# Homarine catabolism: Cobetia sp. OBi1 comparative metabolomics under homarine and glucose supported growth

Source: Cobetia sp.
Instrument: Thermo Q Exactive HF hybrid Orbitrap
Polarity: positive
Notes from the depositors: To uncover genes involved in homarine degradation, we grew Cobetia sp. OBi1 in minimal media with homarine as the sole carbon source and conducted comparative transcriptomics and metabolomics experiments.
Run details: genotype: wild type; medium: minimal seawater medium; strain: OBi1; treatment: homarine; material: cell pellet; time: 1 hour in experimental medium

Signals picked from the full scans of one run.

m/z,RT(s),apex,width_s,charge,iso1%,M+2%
401.061,746,1.7e4,10,-,-,-
161.129,746,1.7e4,58,-,-,-
481.161,746,1.5e4,13,-,-,-
434.138,746,1.4e4,15,-,-,-
563.092,746,1.3e4,16,-,-,-
477.104,746,1.3e4,13,-,-,-
558.136,746,9.9e3,11,-,-,-
462.124,746,9.6e3,7,-,-,-
417.126,746,9.3e3,12,-,-,-
128.082,746,8.8e3,34,-,-,-
172.153,747,1.2e4,147,-,-,-
398.125,747,8.7e3,7,-,-,-
375.224,747,8.4e3,8,-,-,-
649.109,747,8.1e3,12,-,-,-
384.979,748,8.2e3,12,-,-,-
210.029,749,8.0e3,53,-,-,-
73.085,749,8.0e3,35,-,-,-
328.106,751,7.9e4,14,1,11,-
370.067,751,6.9e4,11,1,11,12
350.088,751,3.3e4,13,-,-,-
205.082,751,1.3e4,13,-,-,-
183.993,751,9.0e3,77,-,-,-
249.961,751,8.6e3,32,-,-,-
310.096,752,2.1e4,13,-,-,-
164.971,752,2.0e4,94,-,-,-
392.049,752,1.8e4,13,-,-,-
216.980,753,8.5e3,73,-,-,-
186.953,754,4.7e4,98,-,-,-
272.970,754,4.2e4,129,-,-,-
196.082,754,3.3e4,13,-,-,-
356.881,754,1.3e4,66,-,-,-
300.977,754,1.2e4,81,-,-,-
278.903,755,3.7e4,75,-,-,-
360.150,755,2.0e4,27,-,-,-
236.073,755,1.7e4,57,-,-,-
134.096,755,1.1e4,45,-,-,-
234.911,755,8.2e3,10,-,-,-
85.051,757,1.5e4,22,-,-,-
230.917,757,1.4e4,53,-,-,-
97.051,757,1.0e4,29,-,-,-
144.081,757,1.0e4,27,-,-,-
222.950,757,9.9e3,54,-,-,-
202.964,757,9.4e3,59,-,-,-
316.189,757,8.4e3,47,-,-,-
158.097,757,8.2e3,37,-,-,-
230.140,757,7.8e3,66,-,-,-
82.946,758,8.8e3,39,-,-,-
294.878,758,8.1e3,7,-,-,-
218.937,759,3.1e4,77,-,-,-
425.045,759,2.6e4,39,-,-,-
346.042,759,2.1e4,15,-,-,-
253.009,759,2.0e4,19,-,-,-
506.015,759,1.5e4,18,-,-,-
492.324,759,1.1e4,161,-,-,-
274.991,759,8.5e3,16,-,-,-
106.046,759,8.2e3,18,-,-,-
455.005,760,4.8e4,18,-,-,-
450.019,760,3.0e4,17,-,-,-
511.000,760,2.1e4,21,-,-,-
476.987,760,1.6e4,16,-,-,-
472.001,760,1.0e4,15,-,-,-
324.060,761,5.8e4,13,-,-,-
97.029,761,2.7e4,15,-,-,-
107.967,761,1.6e4,81,-,-,-
532.982,761,1.6e4,17,-,-,-
527.997,761,9.2e3,12,-,-,-
181.034,761,8.0e3,57,-,-,-
143.011,761,7.8e3,32,-,-,-
141.047,762,1.4e4,44,-,-,-
496.018,762,1.4e4,17,-,-,-
299.943,762,1.0e4,74,-,-,-
554.964,762,9.7e3,19,-,-,-
330.986,762,8.5e3,18,-,-,-
491.033,762,8.0e3,8,-,-,-
261.037,764,5.8e4,13,-,-,-
98.985,764,4.3e4,19,-,-,-
112.051,764,3.3e4,18,-,-,-
140.011,764,2.5e4,19,-,-,-
356.041,764,9.0e3,12,-,-,-
248.088,764,8.4e3,9,-,-,-
176.962,765,2.2e4,15,-,-,-
116.011,765,1.1e4,10,-,-,-
326.983,765,8.3e3,16,-,-,-
278.064,766,7.7e4,16,-,-,-
178.993,767,5.9e4,11,-,-,-
305.001,767,4.9e4,16,-,-,-
260.053,767,2.0e4,14,-,-,-
200.975,767,1.7e4,10,-,-,-
321.004,767,1.2e4,6,-,-,-
298.993,767,1.1e4,12,-,-,-
126.055,767,1.1e4,50,-,-,-
339.015,767,8.9e3,6,-,-,-
194.967,767,8.6e3,7,-,-,-
360.997,768,5.0e4,15,-,-,-
382.979,768,2.3e4,14,-,-,-
196.013,768,8.5e3,49,-,-,-
243.027,769,3.3e4,12,-,-,-
721.507,769,8.3e3,33,-,-,-
207.006,769,8.3e3,9,-,-,-
320.975,769,8.2e3,13,-,-,-
124.044,770,9.7e3,96,-,-,-
178.058,770,8.6e3,67,-,-,-
391.183,774,3.6e4,12,-,-,-
413.165,774,1.4e4,12,-,-,-
165.071,774,1.2e4,66,-,-,-
473.265,774,8.9e3,16,-,-,-
384.979,774,8.4e3,7,-,-,-
528.082,775,2.7e4,16,-,-,-
550.064,775,1.2e4,17,-,-,-
125.038,777,2.9e4,127,-,-,-
680.111,777,2.5e4,12,-,-,-
278.995,777,1.3e4,83,-,-,-
160.902,777,9.1e3,55,-,-,-
292.088,778,1.3e4,12,-,-,-
276.108,778,1.1e4,8,-,-,-
308.075,779,2.6e4,14,-,-,-
702.093,779,1.4e4,11,-,-,-
412.990,779,1.2e4,23,-,-,-
219.006,780,7.1e4,13,-,-,-
270.107,780,4.2e4,12,-,-,-
697.138,780,1.1e4,11,-,-,-
313.030,781,6.4e4,19,-,-,-
273.037,781,5.6e4,19,-,-,-
237.016,781,3.7e4,14,-,-,-
140.995,781,1.2e4,12,-,-,-
157.989,781,9.4e3,25,-,-,-
474.894,782,2.1e4,82,-,-,-
391.007,782,2.1e4,13,-,-,-
335.012,782,2.1e4,16,-,-,-
163.033,782,1.3e4,77,-,-,-
180.109,782,1.3e4,123,-,-,-
483.086,782,8.3e3,11,-,-,-
140.959,784,2.7e4,83,-,-,-
291.119,784,1.3e4,8,-,-,-
300.885,784,1.1e4,63,-,-,-
124.042,785,2.2e4,130,-,-,-
120.973,786,2.0e4,81,-,-,-
122.007,787,2.9e4,81,-,-,-
106.972,787,2.3e4,87,-,-,-
189.020,787,1.7e4,171,-,-,-
156.981,787,1.6e4,46,-,-,-
202.922,787,9.9e3,75,-,-,-
357.099,787,8.7e3,5,-,-,-
633.009,788,1.3e4,10,-,-,-
589.046,789,6.8e4,12,1,20,-
426.992,789,1.1e4,11,-,-,-
291.130,789,1.1e4,7,-,-,-
129.139,789,9.3e3,109,-,-,-
405.010,790,4.8e4,12,-,-,-
166.065,790,4.2e4,136,-,-,-
611.028,790,3.8e4,12,1,17,-
422.036,790,1.6e4,13,-,-,-
361.209,790,9.8e3,10,-,-,-
224.100,790,8.8e3,24,-,-,-
214.971,791,1.8e4,44,-,-,-
522.204,791,1.6e4,15,-,-,-
186.945,791,1.5e4,74,-,-,-
186.016,791,9.5e3,16,-,-,-
106.046,791,8.3e3,17,-,-,-
112.062,792,7.5e4,22,-,-,-
259.148,792,3.5e4,125,-,-,-
78.956,792,3.5e4,84,-,-,-
449.078,792,2.2e4,12,-,-,-
140.021,792,1.3e4,101,-,-,-
199.015,792,1.0e4,50,-,-,-
382.877,792,1.0e4,76,-,-,-
97.051,792,1.0e4,21,-,-,-
527.159,792,8.7e3,16,-,-,-
166.046,792,7.9e3,24,-,-,-
120.081,792,7.8e3,12,-,-,-
427.096,793,7.5e4,12,1,17,-
144.928,793,7.4e4,79,-,-,-
234.918,793,1.6e4,78,-,-,-
291.048,793,1.5e4,25,-,-,-
85.051,793,1.2e4,43,-,-,-
103.123,793,8.1e3,69,-,-,-
198.007,794,2.5e4,51,-,-,-
282.101,794,2.3e4,26,-,-,-
478.866,794,1.4e4,77,-,-,-
398.994,794,8.0e3,53,-,-,-
471.060,794,7.9e3,9,-,-,-
240.919,795,1.4e4,78,-,-,-
184.920,795,9.6e3,70,-,-,-
144.081,795,8.5e3,23,-,-,-
141.051,797,3.9e4,127,-,-,-
168.946,797,2.3e4,79,-,-,-
399.891,797,1.1e4,79,-,-,-
97.992,798,5.6e4,135,-,-,-
416.862,800,8.7e3,36,-,-,-
62.983,801,8.0e4,87,-,-,-
203.956,801,1.6e4,79,-,-,-
73.085,801,8.2e3,42,-,-,-
193.095,802,9.4e3,64,-,-,-
386.048,802,9.0e3,13,-,-,-
157.042,804,4.6e4,14,-,-,-
140.986,804,2.9e4,128,-,-,-
447.028,804,2.6e4,14,-,-,-
413.015,804,2.2e4,15,-,-,-
469.010,804,2.2e4,15,-,-,-
490.992,804,1.1e4,10,-,-,-
152.057,804,9.4e3,8,-,-,-
391.033,805,8.5e4,15,1,14,-
364.066,805,3.0e4,15,-,-,-
368.054,805,1.6e4,17,-,-,-
71.050,805,8.1e3,77,-,-,-
166.098,805,7.9e3,12,-,-,-
127.039,807,3.6e4,13,-,-,-
283.019,809,8.8e4,15,-,-,-
360.997,809,2.7e4,13,-,-,-
220.134,809,1.1e4,443,-,-,-
382.979,809,9.5e3,12,-,-,-
143.011,809,8.4e3,32,-,-,-
278.064,810,4.9e4,15,-,-,-
217.970,810,4.7e4,11,-,-,-
207.006,810,1.1e4,13,-,-,-
256.264,810,8.2e3,94,-,-,-
225.016,811,3.8e4,15,-,-,-
261.037,811,2.7e4,14,-,-,-
305.001,811,2.3e4,16,-,-,-
243.027,811,2.2e4,15,-,-,-
140.011,811,1.7e4,19,-,-,-
239.952,811,1.3e4,11,-,-,-
324.077,811,1.0e4,97,-,-,-
321.067,812,3.2e4,12,-,-,-
512.989,812,2.6e4,19,-,-,-
508.004,812,1.7e4,20,-,-,-
195.988,812,1.4e4,9,-,-,-
570.999,812,1.3e4,20,-,-,-
343.049,812,1.2e4,13,-,-,-
242.908,812,1.1e4,39,-,-,-
230.140,812,1.0e4,63,-,-,-
151.035,812,9.9e3,129,-,-,-
128.082,812,8.3e3,59,-,-,-
91.051,813,2.5e4,180,-,-,-
336.071,813,1.1e4,16,-,-,-
315.059,813,9.7e3,10,-,-,-
319.114,814,1.8e4,10,-,-,-
396.917,814,1.6e4,62,-,-,-
252.940,814,1.5e4,97,-,-,-
203.007,814,9.0e3,40,-,-,-
534.958,814,8.5e3,11,-,-,-
400.888,815,4.3e4,77,-,-,-
138.969,815,1.1e4,128,-,-,-
172.976,815,9.7e3,113,-,-,-
254.939,815,9.6e3,65,-,-,-
329.280,815,8.1e3,49,-,-,-
119.082,816,8.1e4,23,-,-,-
142.948,816,4.7e4,45,-,-,-
322.910,817,1.3e4,76,-,-,-
128.071,817,1.1e4,216,-,-,-
108.058,817,1.1e4,11,-,-,-
151.097,817,8.5e3,35,-,-,-
143.082,818,7.5e4,6,-,-,-
191.103,818,3.6e4,12,-,-,-
159.077,818,2.8e4,6,-,-,-
401.888,818,1.1e4,77,-,-,-
220.926,819,3.7e4,47,-,-,-
162.076,819,2.7e4,7,-,-,-
164.930,819,2.5e4,43,-,-,-
744.083,819,1.4e4,16,-,-,-
298.903,819,1.2e4,43,-,-,-
310.045,819,8.4e3,50,-,-,-
426.992,820,1.9e4,14,-,-,-
213.085,820,1.2e4,11,-,-,-
99.092,820,1.2e4,143,-,-,-
140.037,822,1.3e4,15,-,-,-
422.036,823,5.4e4,15,-,-,-
333.177,823,1.5e4,12,-,-,-
458.025,823,1.2e4,130,-,-,-
286.249,823,1.2e4,143,-,-,-
276.921,823,1.1e4,44,-,-,-
108.058,823,9.7e3,10,-,-,-
106.066,823,8.7e3,60,-,-,-
448.974,823,8.2e3,8,-,-,-
126.092,823,7.8e3,15,-,-,-
272.143,824,2.0e4,130,-,-,-
405.010,824,1.9e4,15,-,-,-
290.099,824,1.5e4,13,-,-,-
378.905,824,1.0e4,12,-,-,-
498.855,824,1.0e4,4,-,-,-
128.107,824,8.2e3,88,-,-,-
357.099,825,2.2e4,15,-,-,-
180.895,826,2.7e4,6,-,-,-
224.979,826,1.9e4,6,-,-,-
204.913,826,1.4e4,5,-,-,-
240.957,826,1.3e4,5,-,-,-
183.965,827,8.3e4,6,-,-,-
312.041,827,7.6e4,15,-,-,-
158.913,827,3.2e4,6,-,-,-
63.064,827,3.0e4,22,-,-,-
220.916,827,2.5e4,6,-,-,-
278.862,827,2.4e4,5,-,-,-
166.015,827,2.3e4,6,-,-,-
198.944,827,1.6e4,12,-,-,-
284.870,827,1.5e4,4,-,-,-
270.148,827,1.4e4,13,-,-,-
191.010,827,1.3e4,4,-,-,-
208.982,827,9.6e3,4,-,-,-
257.933,828,3.9e4,5,-,-,-
108.058,829,1.3e4,9,-,-,-
263.082,829,8.2e3,6,-,-,-
191.018,829,8.1e3,76,-,-,-
179.064,829,8.0e3,12,-,-,-
429.016,830,3.2e4,101,-,-,-
136.971,830,1.2e4,80,-,-,-
680.481,830,8.7e3,47,-,-,-
217.107,830,8.5e3,10,-,-,-
247.166,830,8.3e3,14,-,-,-
178.058,830,7.8e3,19,-,-,-
187.000,831,1.8e4,30,-,-,-
397.974,831,1.6e4,40,-,-,-
413.988,832,5.0e4,30,-,-,-
250.942,832,2.0e4,87,-,-,-
116.144,832,1.2e4,78,-,-,-
227.436,832,1.1e4,30,-,-,-
88.087,832,1.1e4,33,-,-,-
318.300,832,1.0e4,7,-,-,-
221.008,832,9.0e3,21,-,-,-
116.127,832,8.9e3,214,-,-,-
244.024,833,7.7e4,27,-,-,-
186.054,833,4.9e4,19,-,-,-
164.007,833,4.5e4,245,-,-,-
177.045,833,3.9e4,7,-,-,-
416.042,833,2.8e4,16,-,-,-
292.039,833,2.8e4,6,-,-,-
235.951,833,2.7e4,19,-,-,-
767.492,833,2.0e4,10,-,-,-
160.019,833,1.8e4,6,-,-,-
268.951,833,1.5e4,18,-,-,-
218.975,833,1.5e4,26,-,-,-
407.936,833,1.5e4,16,-,-,-
370.963,833,1.5e4,37,-,-,-
393.956,833,1.3e4,12,-,-,-
211.005,833,1.3e4,26,-,-,-
148.112,833,9.3e3,43,-,-,-
432.239,833,9.2e3,56,-,-,-
145.097,833,8.9e3,14,-,-,-
179.010,834,4.6e4,14,-,-,-
465.926,834,4.1e4,14,-,-,-
690.971,834,4.0e4,10,-,-,-
462.978,834,3.3e4,6,-,-,-
161.059,834,2.6e4,11,-,-,-
580.919,834,2.1e4,10,-,-,-
292.048,834,1.7e4,12,-,-,-
366.010,834,1.7e4,8,-,-,-
637.025,834,1.6e4,7,-,-,-
252.022,834,1.5e4,14,-,-,-
467.923,834,1.5e4,11,-,-,-
387.946,834,1.2e4,12,-,-,-
711.892,834,1.2e4,13,-,-,-
350.932,834,1.2e4,14,-,-,-
61.042,834,1.1e4,14,-,-,-
670.981,834,1.0e4,12,-,-,-
140.107,834,9.6e3,263,-,-,-
114.055,834,9.5e3,204,-,-,-
139.979,834,9.2e3,17,-,-,-
133.064,834,9.1e3,105,-,-,-
150.055,834,8.7e3,14,-,-,-
116.001,835,6.8e4,13,-,-,-
260.001,835,5.4e4,27,-,-,-
826.985,835,3.4e4,10,-,-,-
531.037,835,2.7e4,13,-,-,-
765.994,835,2.7e4,6,-,-,-
153.957,835,2.5e4,19,-,-,-
232.999,835,2.3e4,10,-,-,-
695.914,835,1.8e4,7,-,-,-
752.018,835,1.7e4,6,-,-,-
132.631,835,1.6e4,11,-,-,-
347.985,835,1.2e4,13,-,-,-
761.024,835,1.1e4,24,-,-,-
829.943,835,1.0e4,12,-,-,-
247.014,835,9.9e3,11,-,-,-
582.917,835,9.9e3,9,-,-,-
597.959,836,9.0e4,15,-,-,-
134.027,836,9.0e4,13,-,-,-
345.989,836,8.7e4,13,-,-,-
134.025,836,8.7e4,13,-,-,-
596.996,836,8.1e4,11,-,-,-
711.992,836,7.8e4,11,-,-,-
712.954,836,6.1e4,15,-,-,-
61.049,836,5.7e4,21,-,-,-
650.501,836,4.8e4,12,1,55,-
391.958,836,4.3e4,17,-,-,-
317.992,836,3.1e4,13,-,-,-
482.001,836,3.1e4,11,-,-,-
827.947,836,3.0e4,11,-,-,-
333.969,836,2.6e4,18,-,-,-
292.942,836,2.6e4,20,-,-,-
367.007,836,2.6e4,7,-,-,-
599.955,836,2.6e4,15,-,-,-
129.102,836,2.4e4,114,-,-,-
880.488,836,2.0e4,6,-,-,-
61.062,836,2.0e4,16,-,-,-
134.034,836,2.0e4,11,-,-,-
823.491,836,1.9e4,9,1,65,-
484.962,836,1.6e4,11,-,-,-
692.969,836,1.6e4,11,-,-,-
276.053,836,1.5e4,14,-,-,-
596.898,836,1.4e4,14,-,-,-
440.993,836,1.2e4,20,-,-,-
